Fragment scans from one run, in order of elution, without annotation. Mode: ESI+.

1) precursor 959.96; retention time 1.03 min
959.97(100) 64.04(10) 730.66(4) 780.67(3) 441.31(3) 886.84(3) 957.97(3) 614.41(3) 946.32(3) 958.07(3)

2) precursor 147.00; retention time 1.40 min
116.01(100) 107.00(47) 100.11(29) 125.01(29) 97.99(27) 108.49(27) 135.50(27) 124.49(21) 138.50(20) 99.49(18)

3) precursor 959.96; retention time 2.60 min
959.97(100) 873.28(8) 915.38(7) 958.02(6) 448.27(6) 695.27(6) 960.23(6) 336.07(5) 397.82(5) 778.72(5)

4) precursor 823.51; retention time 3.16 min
823.51(100) 821.50(37) 690.37(1) 751.42(1) 692.38(1) 561.40(1) 749.40(1)

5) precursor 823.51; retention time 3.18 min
823.51(100) 821.50(58) 749.40(2)

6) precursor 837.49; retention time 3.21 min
837.51(100) 748.41(94) 835.51(68) 749.41(41) 777.44(41) 809.43(38) 778.46(30) 762.43(28) 750.40(23) 819.47(20)

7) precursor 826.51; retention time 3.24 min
823.51(100) 824.51(81) 822.50(22) 826.51(17) 765.43(4) 821.50(4) 692.38(3) 561.41(2) 752.42(2) 261.96(2)

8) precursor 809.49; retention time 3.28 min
809.49(100) 807.48(64) 205.08(11) 559.33(9) 694.40(8) 188.05(8) 809.60(8) 806.53(6) 154.12(6) 804.57(6)

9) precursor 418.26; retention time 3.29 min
415.26(100) 415.77(70) 416.27(64) 188.05(50) 418.26(41) 158.12(30) 114.13(28) 189.06(22) 386.79(22) 317.22(22)

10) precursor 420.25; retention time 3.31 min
420.26(100) 114.13(16) 418.25(13) 386.18(11) 188.05(10) 159.12(9) 355.19(9) 152.05(8) 255.26(8) 376.21(8)

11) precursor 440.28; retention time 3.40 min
440.28(100) 437.08(9) 437.27(8) 191.95(8) 346.89(7) 249.53(7) 404.26(7) 320.64(7) 362.88(7) 390.29(7)

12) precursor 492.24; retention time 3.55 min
492.24(100) 489.29(11) 450.47(10) 415.69(8) 257.12(8) 341.20(8) 337.38(7) 417.32(7) 265.88(6) 319.91(6)

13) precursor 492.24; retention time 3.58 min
492.24(100) 490.28(4) 492.16(4) 489.28(4) 474.83(4) 343.28(4) 349.09(4) 314.18(4) 487.82(3) 164.11(3)

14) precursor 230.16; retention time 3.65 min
230.16(100) 98.06(15) 228.26(11) 186.65(11) 183.59(10) 182.56(10) 168.07(10) 203.03(10) 228.15(10) 125.99(9)

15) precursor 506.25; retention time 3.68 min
506.26(100) 327.19(12) 398.22(10) 504.25(9) 388.22(8) 350.90(8) 484.78(8) 271.14(8) 433.86(8) 367.22(7)

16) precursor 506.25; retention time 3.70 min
506.25(100) 257.12(6) 375.88(6) 289.44(5) 433.41(5) 462.15(5) 368.92(5) 455.34(5) 345.14(5) 278.20(5)

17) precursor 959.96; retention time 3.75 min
959.96(100) 956.51(12) 957.52(7) 778.81(4) 736.27(4) 870.59(4) 343.96(4) 564.87(4) 904.08(4) 829.74(4)

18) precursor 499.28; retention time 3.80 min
499.28(100) 333.24(14) 454.23(8) 317.21(8) 426.23(7) 334.24(7) 319.23(6) 125.06(6) 427.24(6) 457.27(5)

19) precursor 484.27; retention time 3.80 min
438.23(100) 439.23(61) 420.22(40) 333.24(35) 334.24(27) 440.23(14) 364.20(14) 345.23(11) 438.42(10) 217.12(9)

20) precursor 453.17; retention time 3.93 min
453.17(100) 158.97(8) 365.86(8) 182.92(7) 381.89(7) 397.66(6) 377.92(6) 197.19(6) 252.87(6) 375.12(6)

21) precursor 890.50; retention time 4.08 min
890.50(100) 790.24(10) 628.75(10) 888.64(10) 552.73(9) 721.63(9) 784.22(9) 756.31(9) 371.03(8) 483.91(8)

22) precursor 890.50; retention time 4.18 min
890.50(100) 616.32(4) 759.41(3) 523.28(2) 890.69(2) 524.29(2) 624.33(2) 888.01(2) 570.31(2) 777.41(2)

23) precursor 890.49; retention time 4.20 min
890.50(100) 890.63(5) 872.50(4) 759.40(3) 728.66(3) 230.16(2) 467.45(2) 493.44(2) 570.32(2) 799.66(2)

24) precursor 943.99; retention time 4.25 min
943.99(100) 781.18(12) 626.72(11) 632.74(11) 344.65(11) 635.52(10) 763.71(10) 663.23(10) 50.76(10) 803.60(9)

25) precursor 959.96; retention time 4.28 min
959.96(100) 727.38(4) 834.12(3) 843.93(3) 819.70(3) 834.63(3) 707.75(3) 949.99(3) 493.34(3) 828.22(3)

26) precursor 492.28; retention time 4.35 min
492.28(100) 288.92(8) 413.27(7) 492.21(6) 396.87(6) 447.30(5) 490.27(5) 308.90(5) 335.03(5) 162.97(5)

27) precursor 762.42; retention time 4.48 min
762.42(100) 759.88(3) 121.14(3) 660.76(2) 149.07(2) 361.09(2) 504.36(2) 691.83(2) 598.35(2) 662.47(2)

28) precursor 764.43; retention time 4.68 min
762.42(100) 764.44(73) 502.35(9) 733.65(8) 519.86(7) 686.72(7) 625.71(6) 730.36(6) 330.22(6) 671.79(6)

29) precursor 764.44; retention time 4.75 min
764.44(100) 762.42(57) 488.32(7) 669.79(7) 764.18(7) 687.82(7) 181.12(6) 226.95(6) 679.69(6) 645.27(6)

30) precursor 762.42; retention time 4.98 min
762.42(100) 295.44(2) 550.78(2) 654.73(2) 668.03(2) 650.81(2) 667.20(2) 135.05(2) 743.10(2) 347.24(2)

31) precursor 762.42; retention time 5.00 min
762.42(100) 628.85(5) 679.75(5) 629.32(4) 425.21(4) 627.85(4) 560.86(4) 610.27(3) 608.85(3) 200.98(3)

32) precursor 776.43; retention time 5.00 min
776.44(100) 676.20(13) 626.34(12) 301.18(12) 627.19(12) 691.66(11) 458.29(9) 687.75(9) 220.93(9) 729.43(9)

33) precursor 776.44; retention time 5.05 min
776.44(100) 516.35(1) 659.72(1) 665.79(1) 233.15(1) 466.75(1) 459.30(1) 691.43(1) 476.97(1) 657.37(1)

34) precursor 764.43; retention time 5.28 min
764.43(100) 762.42(29) 707.77(8) 713.84(8) 356.91(8) 667.37(8) 660.28(8) 629.08(8) 594.25(7) 304.00(7)

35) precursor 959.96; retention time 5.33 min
959.97(100) 960.10(5) 782.87(5) 743.70(5) 734.70(5) 899.22(5) 205.16(5) 508.88(5) 823.59(4) 872.15(4)

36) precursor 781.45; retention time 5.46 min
778.45(100) 779.46(68) 777.44(28) 781.45(7) 516.35(3) 583.33(3) 776.44(3) 248.15(2) 514.36(2)

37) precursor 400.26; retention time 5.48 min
400.26(100) 398.71(26) 397.72(26) 170.12(24) 183.19(18) 398.21(17) 384.25(16) 115.61(16) 190.07(16) 384.75(14)

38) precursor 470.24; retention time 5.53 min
470.24(100) 376.25(11) 349.18(8) 390.20(6) 397.19(6) 155.07(6) 408.22(5) 377.25(4) 161.13(4) 105.07(3)

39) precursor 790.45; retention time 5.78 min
790.45(100) 361.52(7) 712.22(6) 710.24(6) 663.69(6) 609.35(6) 640.74(6) 135.06(5) 289.15(5) 719.77(5)

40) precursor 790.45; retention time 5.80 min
790.45(100) 597.71(6) 788.50(6) 693.68(6) 669.19(5) 447.89(5) 347.42(5) 717.41(5) 561.36(5) 728.80(5)

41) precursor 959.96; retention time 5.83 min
959.97(100) 851.91(5) 834.29(4) 669.38(4) 824.71(4) 896.21(4) 957.53(4) 863.62(4) 846.17(4) 347.28(4)

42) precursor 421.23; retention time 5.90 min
421.23(100) 288.93(14) 149.02(12) 321.14(8) 409.75(6) 127.15(5) 282.90(5) 406.26(5) 415.22(5) 253.19(5)

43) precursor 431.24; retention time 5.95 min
422.24(100) 431.24(96) 422.74(50) 423.24(32) 423.73(23) 424.24(12) 226.96(12) 429.32(11) 386.72(9) 167.62(9)

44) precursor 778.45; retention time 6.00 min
778.45(100) 776.44(21) 226.95(10) 693.45(9) 392.11(9) 647.69(9) 688.19(9) 158.97(8) 594.80(8) 698.90(8)

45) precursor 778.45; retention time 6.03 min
778.45(100) 776.43(15) 581.81(7) 223.14(7) 551.30(7) 769.39(6) 407.26(6) 703.72(6) 461.80(6) 618.80(6)

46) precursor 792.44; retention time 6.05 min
792.45(100) 790.46(28) 789.41(9) 581.32(9) 790.20(9) 57.71(8) 647.85(8) 515.33(8) 590.30(8) 530.86(7)

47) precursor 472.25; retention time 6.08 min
472.25(100) 470.23(37) 313.27(14) 357.86(13) 380.57(12) 376.12(11) 161.13(10) 360.90(10) 410.24(10) 105.08(10)

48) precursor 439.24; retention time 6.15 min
439.24(100) 422.24(30) 422.73(20) 223.10(14) 402.72(9) 168.08(8) 423.25(8) 424.24(6) 211.62(5) 400.22(5)

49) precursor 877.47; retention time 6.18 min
877.47(100) 391.21(14) 408.22(13) 331.18(11) 404.23(7) 161.13(7) 168.08(6) 407.20(6) 814.75(6) 423.23(6)

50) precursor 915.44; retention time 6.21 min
515.31(100) 731.36(81) 201.06(63) 789.95(61) 836.15(60) 785.45(59) 135.08(54) 806.17(54) 858.66(54) 533.83(53)

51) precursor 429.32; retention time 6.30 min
429.32(100) 423.24(16) 226.95(12) 422.24(12) 385.70(11) 429.26(9) 397.23(8) 422.73(8) 401.97(6) 267.18(5)

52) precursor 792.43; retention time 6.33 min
792.43(100) 703.78(10) 226.95(9) 584.34(7) 662.76(7) 637.23(7) 532.33(6) 123.94(6) 158.96(5) 675.74(5)

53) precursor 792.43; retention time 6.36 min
792.43(100) 515.34(13) 228.92(11) 790.45(11) 715.68(10) 150.10(10) 581.32(10) 652.36(10) 492.89(9) 553.12(8)

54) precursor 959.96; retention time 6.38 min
959.96(100) 515.31(5) 724.63(4) 864.64(4) 509.35(4) 752.80(4) 833.69(3) 574.23(3) 794.80(3) 838.22(3)

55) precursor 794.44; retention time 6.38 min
794.45(100) 792.43(45) 584.32(11) 723.72(6) 250.15(6) 552.31(6) 581.30(6) 792.61(6) 221.15(6) 565.85(6)

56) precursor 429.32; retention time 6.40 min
429.32(100) 226.95(6) 167.62(3) 394.72(3) 427.20(3) 390.21(3) 415.22(2) 394.22(2) 429.15(2) 380.23(2)

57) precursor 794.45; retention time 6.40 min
794.45(100) 792.43(32) 586.35(17) 551.30(10) 583.33(10) 721.39(10) 271.15(9) 379.28(8) 492.22(8) 304.10(8)

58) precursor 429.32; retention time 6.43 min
429.32(100) 422.23(14) 226.95(6) 390.21(5) 167.62(5) 423.24(4) 393.70(4) 395.22(3) 391.21(3) 195.64(3)

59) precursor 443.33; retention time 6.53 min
443.33(100) 440.75(32) 441.29(15) 440.25(12) 322.24(9) 423.24(9) 441.24(9) 415.73(8) 224.10(7) 374.70(7)

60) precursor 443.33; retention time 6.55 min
443.33(100) 441.31(34) 440.25(15) 425.23(10) 197.09(10) 112.96(9) 363.84(8) 443.23(8) 285.00(8) 401.18(7)

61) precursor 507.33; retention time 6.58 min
507.33(100) 259.12(3) 78.60(2) 288.93(2) 90.07(2) 407.26(2) 76.85(2) 505.80(2) 395.91(1) 488.19(1)

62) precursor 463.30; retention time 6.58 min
463.30(100) 378.18(6) 398.94(5) 463.20(4) 367.03(4) 174.06(4) 107.09(4) 262.92(4) 243.12(4) 384.03(4)

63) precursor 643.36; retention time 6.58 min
643.36(100) 640.41(16) 497.31(15) 573.77(10) 629.25(10) 185.06(9) 543.30(9) 204.05(9) 364.50(9) 440.27(8)

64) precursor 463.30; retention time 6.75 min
463.30(100) 283.18(12) 239.14(10) 461.27(8) 460.27(8) 388.44(8) 366.73(8) 296.65(7) 375.44(7) 319.84(7)

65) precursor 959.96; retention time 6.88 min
959.97(100) 886.68(5) 702.50(5) 155.19(5) 859.39(5) 879.86(4) 659.28(4) 865.34(4) 606.83(4) 764.46(4)

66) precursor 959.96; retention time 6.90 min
959.97(100) 888.15(5) 842.91(5) 762.24(4) 846.36(4) 938.46(4) 158.97(4) 885.63(4) 929.30(4) 837.74(4)

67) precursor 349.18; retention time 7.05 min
349.18(100) 270.31(16) 347.19(11) 263.94(11) 284.30(10) 320.91(10) 289.14(10) 248.91(9) 205.49(9) 211.88(9)

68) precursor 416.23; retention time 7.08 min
416.23(100) 167.62(10) 350.89(8) 414.26(8) 413.29(8) 408.21(7) 335.17(6) 372.56(6) 380.23(6) 337.27(6)

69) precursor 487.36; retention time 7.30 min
487.36(100) 485.25(33) 392.88(6) 232.94(5) 425.91(5) 476.36(5) 485.30(4) 279.98(4) 436.85(4) 428.22(4)

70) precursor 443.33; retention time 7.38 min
443.33(100) 441.30(4) 153.56(3) 305.91(2) 406.82(2) 347.09(2) 385.01(2) 433.90(2) 358.90(2) 423.72(2)

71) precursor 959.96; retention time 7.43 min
959.96(100) 821.65(5) 812.16(5) 808.51(5) 876.81(5) 519.60(5) 957.99(5) 662.23(5) 242.93(5) 957.62(5)

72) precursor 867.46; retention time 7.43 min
867.46(100) 244.10(9) 478.20(7) 412.25(6) 74.74(5) 430.20(5) 550.77(5) 611.21(5) 618.21(5) 226.96(5)

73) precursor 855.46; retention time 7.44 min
855.46(100) 853.48(10) 810.02(10) 853.56(9) 479.21(8) 855.75(8) 757.26(8) 390.23(8) 148.12(8) 478.20(8)

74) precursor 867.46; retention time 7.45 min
867.46(100) 478.20(4) 412.24(4) 413.25(2) 444.21(1) 398.22(1) 477.19(1) 271.14(1) 243.10(1) 479.21(1)

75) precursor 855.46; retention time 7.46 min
855.46(100) 693.46(6) 855.09(6) 166.07(6) 327.19(5) 719.93(5) 749.70(5) 766.20(5) 409.34(5) 624.64(5)

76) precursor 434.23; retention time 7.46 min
434.23(100) 390.21(9) 220.94(5) 133.08(4) 348.26(4) 330.18(3) 76.43(3) 126.03(3) 236.20(3) 299.17(3)

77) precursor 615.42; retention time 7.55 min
615.42(100) 150.97(12) 396.38(11) 158.99(11) 233.09(10) 157.11(10) 159.13(9) 549.75(9) 272.61(9) 335.17(9)

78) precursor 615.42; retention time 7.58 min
615.42(100) 613.40(5) 369.19(4) 521.81(4) 437.80(4) 435.77(4) 541.81(4) 139.12(4) 144.45(4) 282.18(4)

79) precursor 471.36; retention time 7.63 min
471.36(100) 468.80(16) 469.35(15) 469.31(10) 448.23(9) 355.82(9) 201.95(9) 367.22(8) 200.75(8) 237.12(8)

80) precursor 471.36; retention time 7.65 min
471.37(100) 469.35(8) 137.11(7) 165.89(7) 471.49(7) 313.27(7) 396.69(6) 353.31(6) 239.11(6) 295.16(6)

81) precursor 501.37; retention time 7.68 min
501.38(100) 226.95(17) 136.05(12) 362.92(11) 449.75(7) 120.79(6) 174.42(6) 286.32(6) 487.93(6) 263.12(6)

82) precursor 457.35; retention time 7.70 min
457.35(100) 455.72(4) 157.12(4) 207.09(4) 218.41(4) 347.19(4) 455.21(4) 188.61(3) 324.87(3) 413.75(3)

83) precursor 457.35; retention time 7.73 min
457.35(100) 457.27(6) 213.13(4) 440.41(3) 439.68(3) 430.21(3) 446.26(3) 375.20(3) 401.18(3) 107.97(3)

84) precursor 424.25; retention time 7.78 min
424.25(100) 387.72(4) 386.72(3) 388.22(3) 167.62(3) 376.25(2) 288.92(2) 410.23(2) 167.07(2) 155.07(2)

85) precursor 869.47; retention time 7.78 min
869.48(100) 867.45(31) 478.20(5) 480.22(3) 479.73(3) 788.69(3) 866.79(3) 114.02(2) 446.23(2) 455.23(2)

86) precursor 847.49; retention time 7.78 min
847.50(100) 424.25(38) 390.21(34) 410.23(30) 845.48(28) 422.23(26) 366.21(24) 455.21(23) 408.22(21) 349.18(21)

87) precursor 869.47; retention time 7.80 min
869.48(100) 867.46(12) 480.22(5) 478.20(2) 412.25(2) 298.22(2) 481.22(2) 571.92(2) 413.25(2) 432.22(2)

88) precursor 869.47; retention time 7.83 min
869.48(100) 867.46(34) 479.22(4) 869.27(3) 478.20(3) 754.94(3) 481.22(3) 691.85(2) 866.98(2) 257.12(2)

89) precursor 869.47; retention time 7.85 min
869.47(100) 867.47(51) 226.95(7) 158.96(5) 680.30(4) 729.22(4) 779.24(4) 682.85(4) 471.83(4) 452.08(4)

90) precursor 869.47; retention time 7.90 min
869.48(100) 867.46(41) 867.56(11) 752.83(9) 481.22(8) 734.22(7) 483.37(6) 264.98(6) 412.25(6) 617.79(6)

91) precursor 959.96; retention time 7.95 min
959.97(100) 947.79(7) 226.95(6) 872.59(5) 371.15(5) 837.44(5) 886.25(5) 360.23(5) 860.71(5) 887.89(5)

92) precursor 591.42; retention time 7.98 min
411.36(100) 412.36(38) 589.42(31) 591.43(12) 226.95(10) 429.37(10) 413.37(6) 216.95(5) 271.20(5) 478.84(5)

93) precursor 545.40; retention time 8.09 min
545.40(100) 543.30(15) 507.99(13) 508.51(11) 201.16(10) 410.16(10) 360.89(10) 414.83(9) 489.50(9) 498.49(9)

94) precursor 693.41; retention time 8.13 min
693.42(100) 497.30(14) 424.90(13) 691.46(13) 226.95(11) 689.37(11) 498.32(10) 220.93(9) 295.67(9) 420.88(9)

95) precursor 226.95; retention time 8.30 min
128.95(100) 158.97(93) 194.13(83) 163.95(81) 185.94(69) 149.13(64) 192.58(62) 171.01(61) 210.22(61) 93.72(60)

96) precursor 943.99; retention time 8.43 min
943.99(100) 226.96(15) 943.70(14) 362.93(13) 522.76(11) 878.20(10) 430.92(10) 651.27(9) 901.36(9) 868.24(9)

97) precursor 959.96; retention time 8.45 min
959.97(100) 226.95(14) 896.77(10) 381.30(9) 850.20(9) 537.29(8) 803.75(8) 623.27(8) 886.70(8) 538.86(8)

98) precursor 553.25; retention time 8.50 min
553.26(100) 551.46(13) 550.34(10) 226.96(8) 400.25(7) 518.33(7) 361.34(7) 425.74(7) 553.01(7) 288.93(7)

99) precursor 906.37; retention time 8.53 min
906.38(100) 226.95(66) 903.35(41) 904.37(34) 453.18(30) 903.88(29) 904.45(28) 362.93(26) 395.16(24) 471.18(24)

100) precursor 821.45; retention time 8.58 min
821.46(100) 226.95(6) 244.11(3) 479.21(3) 413.26(3) 819.48(3) 690.83(3) 480.22(3) 478.20(3) 262.06(3)

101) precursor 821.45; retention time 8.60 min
821.45(100) 819.48(14) 226.95(10) 191.06(5) 479.18(5) 412.24(5) 478.20(5) 801.92(4) 311.13(4) 345.17(4)

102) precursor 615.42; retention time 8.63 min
615.42(100) 613.42(16) 584.90(12) 267.59(11) 166.80(11) 466.19(11) 596.65(11) 613.90(11) 438.23(10) 570.88(10)

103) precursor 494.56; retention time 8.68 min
494.57(100) 288.92(32) 226.95(12) 402.85(12) 166.08(9) 356.91(9) 469.72(9) 446.86(9) 288.97(8) 355.93(8)

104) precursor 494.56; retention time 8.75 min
494.56(100) 226.95(32) 288.92(32) 310.92(9) 494.30(9) 432.87(9) 94.79(9) 294.94(9) 473.20(9) 177.12(9)

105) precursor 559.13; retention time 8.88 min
559.13(100) 559.40(9) 288.92(6) 356.91(5) 220.94(3) 373.10(3) 488.18(3) 479.27(3) 352.89(3) 557.53(3)

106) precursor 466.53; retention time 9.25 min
466.53(100) 422.04(8) 443.15(7) 466.27(6) 466.32(6) 219.96(6) 414.32(6) 88.19(6) 218.93(6) 411.74(6)

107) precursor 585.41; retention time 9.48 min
585.42(100) 226.95(12) 582.41(12) 314.94(9) 314.85(9) 459.72(9) 347.32(8) 583.41(8) 90.98(8) 239.18(8)

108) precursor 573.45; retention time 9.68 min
573.45(100) 226.95(17) 303.95(12) 267.16(12) 437.18(12) 559.32(11) 570.40(11) 531.17(10) 171.94(10) 356.90(10)

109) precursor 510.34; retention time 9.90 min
510.34(100) 508.58(22) 507.86(9) 226.95(6) 360.93(6) 232.09(6) 471.82(6) 510.07(5) 276.16(5) 500.36(5)

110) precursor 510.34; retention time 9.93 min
510.34(100) 508.58(29) 508.54(12) 210.12(11) 510.55(9) 242.30(5) 510.45(4) 272.83(4) 474.81(4) 326.89(4)

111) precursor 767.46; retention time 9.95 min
767.47(100) 313.28(22) 489.24(18) 430.92(16) 519.29(16) 765.50(15) 585.46(13) 226.95(13) 505.38(11) 566.89(11)

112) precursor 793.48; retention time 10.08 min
793.49(100) 517.28(19) 789.51(9) 790.52(8) 791.53(6) 226.95(5) 518.28(4) 524.84(4) 793.64(4) 519.29(4)

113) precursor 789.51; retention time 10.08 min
789.51(100) 517.28(66) 497.30(19) 786.48(19) 533.27(16) 787.49(16) 90.98(14) 479.38(14) 226.95(14) 259.20(13)

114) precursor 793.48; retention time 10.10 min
793.49(100) 789.52(32) 517.26(17) 226.95(15) 790.51(14) 517.28(8) 791.53(8) 524.83(7) 660.80(7) 362.92(6)

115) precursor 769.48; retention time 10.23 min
769.49(100) 498.90(22) 362.93(19) 226.95(17) 430.91(17) 566.89(16) 491.27(15) 767.47(12) 702.87(11) 519.30(10)

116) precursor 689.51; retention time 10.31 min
689.52(100) 687.19(15) 686.95(15) 352.07(12) 226.96(10) 686.46(10) 689.21(10) 614.17(9) 184.89(9) 200.96(9)

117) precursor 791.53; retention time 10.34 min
791.53(100) 497.30(23) 789.51(19) 787.50(18) 226.95(16) 337.60(14) 388.85(13) 104.10(11) 488.84(11) 243.09(11)

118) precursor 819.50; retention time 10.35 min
819.50(100) 517.27(19) 543.29(13) 518.28(10) 226.95(6) 495.30(6) 544.30(5) 388.84(4) 243.08(4) 658.84(4)

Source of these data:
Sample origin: Cyanobacteria
Mass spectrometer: maXis
Preparation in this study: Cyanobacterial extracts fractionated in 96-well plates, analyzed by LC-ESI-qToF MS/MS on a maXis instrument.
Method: LC-ESI-qToF MS/MS, maXis
Title: Cyanobacteria
